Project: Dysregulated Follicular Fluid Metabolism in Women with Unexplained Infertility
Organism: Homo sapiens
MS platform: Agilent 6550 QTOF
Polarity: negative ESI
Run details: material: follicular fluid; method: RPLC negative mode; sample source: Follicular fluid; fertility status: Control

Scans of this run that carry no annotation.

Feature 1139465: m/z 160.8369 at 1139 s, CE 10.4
masses <- c(118.0271, 143.8624, 144.8844, 160.8373)
heights <- c(65, 210, 48, 999)

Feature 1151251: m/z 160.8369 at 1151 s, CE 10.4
masses <- c(124.8875)
heights <- c(999)

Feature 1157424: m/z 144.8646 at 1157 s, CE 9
masses <- c(102.0503, 118.0269, 118.0497, 144.8636)
heights <- c(261, 583, 144, 999)

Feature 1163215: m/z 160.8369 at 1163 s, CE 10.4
masses <- c(118.0080, 160.8366)
heights <- c(47, 999)

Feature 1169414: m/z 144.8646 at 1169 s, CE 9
masses <- c(100.9276, 100.9556, 144.8674)
heights <- c(217, 81, 999)

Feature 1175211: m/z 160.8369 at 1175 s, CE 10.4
masses <- c(117.0143, 118.0231, 118.8985, 144.8831)
heights <- c(634, 999, 412, 426)

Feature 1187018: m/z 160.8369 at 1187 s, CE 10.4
masses <- c(116.9286, 118.0215, 118.9161, 140.9361, 160.8335)
heights <- c(36, 50, 104, 92, 999)

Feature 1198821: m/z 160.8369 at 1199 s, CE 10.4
masses <- c(118.0257, 120.9082, 121.0224, 160.8364)
heights <- c(45, 36, 134, 999)

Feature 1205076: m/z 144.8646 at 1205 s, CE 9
masses <- c(102.0255, 117.0210, 118.0271, 144.8633)
heights <- c(174, 379, 51, 999)

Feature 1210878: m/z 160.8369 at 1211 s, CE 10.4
masses <- c(118.0240, 118.9175, 142.9827, 160.8386)
heights <- c(353, 101, 86, 999)

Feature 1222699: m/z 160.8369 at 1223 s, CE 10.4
masses <- c(114.8931, 116.9249, 118.0232, 142.9287, 160.8367)
heights <- c(108, 144, 83, 72, 999)

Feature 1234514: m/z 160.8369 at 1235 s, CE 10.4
masses <- c(116.9211, 118.0080, 118.0269, 118.9180, 160.8347)
heights <- c(175, 318, 137, 150, 999)

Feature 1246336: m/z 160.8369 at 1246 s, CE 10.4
masses <- c(118.0260, 129.8544, 142.9884, 143.8624)
heights <- c(450, 465, 804, 999)

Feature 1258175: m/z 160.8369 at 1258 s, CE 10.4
masses <- c(118.0195, 118.9177, 125.8700, 160.8367)
heights <- c(125, 592, 122, 999)

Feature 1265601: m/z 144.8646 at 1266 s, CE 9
masses <- c(100.0361, 103.0090, 123.9391, 144.8665)
heights <- c(158, 137, 153, 999)

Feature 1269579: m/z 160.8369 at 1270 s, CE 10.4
masses <- c(116.8947, 118.9175, 160.8383)
heights <- c(138, 389, 999)

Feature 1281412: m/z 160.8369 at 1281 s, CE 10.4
masses <- c(116.8834, 118.0283, 119.0352, 125.9833, 143.8354, 160.8371)
heights <- c(236, 340, 320, 45, 26, 999)

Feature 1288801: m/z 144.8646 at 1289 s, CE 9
masses <- c(144.8655, 145.0637)
heights <- c(999, 85)

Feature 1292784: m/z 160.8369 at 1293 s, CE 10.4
masses <- c(118.0193, 119.0049, 125.8661, 134.0338, 143.8612, 160.8362)
heights <- c(124, 438, 74, 197, 469, 999)

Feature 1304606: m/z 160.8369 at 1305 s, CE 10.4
masses <- c(110.8900, 160.8367)
heights <- c(33, 999)

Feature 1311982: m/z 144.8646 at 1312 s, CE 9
masses <- c(104.9905, 116.9839, 144.8660)
heights <- c(56, 137, 999)

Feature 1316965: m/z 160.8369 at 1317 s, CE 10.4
masses <- c(117.9248, 118.0117, 160.8387)
heights <- c(148, 244, 999)

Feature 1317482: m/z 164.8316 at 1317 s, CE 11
masses <- c(118.9098, 120.9234, 120.9348, 122.9263, 123.0535, 133.0162, 164.8307)
heights <- c(169, 452, 554, 187, 490, 141, 999)

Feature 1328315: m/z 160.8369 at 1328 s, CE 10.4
masses <- c(116.8974, 116.9176, 118.9861, 119.0314, 143.8542, 144.8666, 145.8658, 160.8375)
heights <- c(299, 428, 249, 143, 355, 163, 269, 999)

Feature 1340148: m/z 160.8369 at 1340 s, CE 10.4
masses <- c(118.0058, 118.0271, 118.9115, 127.8662, 129.8545, 143.8626, 145.8893, 160.8358)
heights <- c(74, 146, 59, 134, 171, 54, 130, 999)

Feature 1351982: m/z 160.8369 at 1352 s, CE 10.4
masses <- c(109.8915, 116.9211, 118.0221, 118.8817, 120.9347, 142.9985, 143.8668, 160.8351)
heights <- c(168, 123, 145, 77, 208, 276, 191, 999)

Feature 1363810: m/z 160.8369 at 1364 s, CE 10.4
masses <- c(116.9211, 118.0117, 118.8913, 118.9178, 160.8370)
heights <- c(181, 181, 94, 157, 999)

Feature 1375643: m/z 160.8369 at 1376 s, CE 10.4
masses <- c(118.0269, 120.9232, 141.8566, 160.8382)
heights <- c(193, 84, 91, 999)
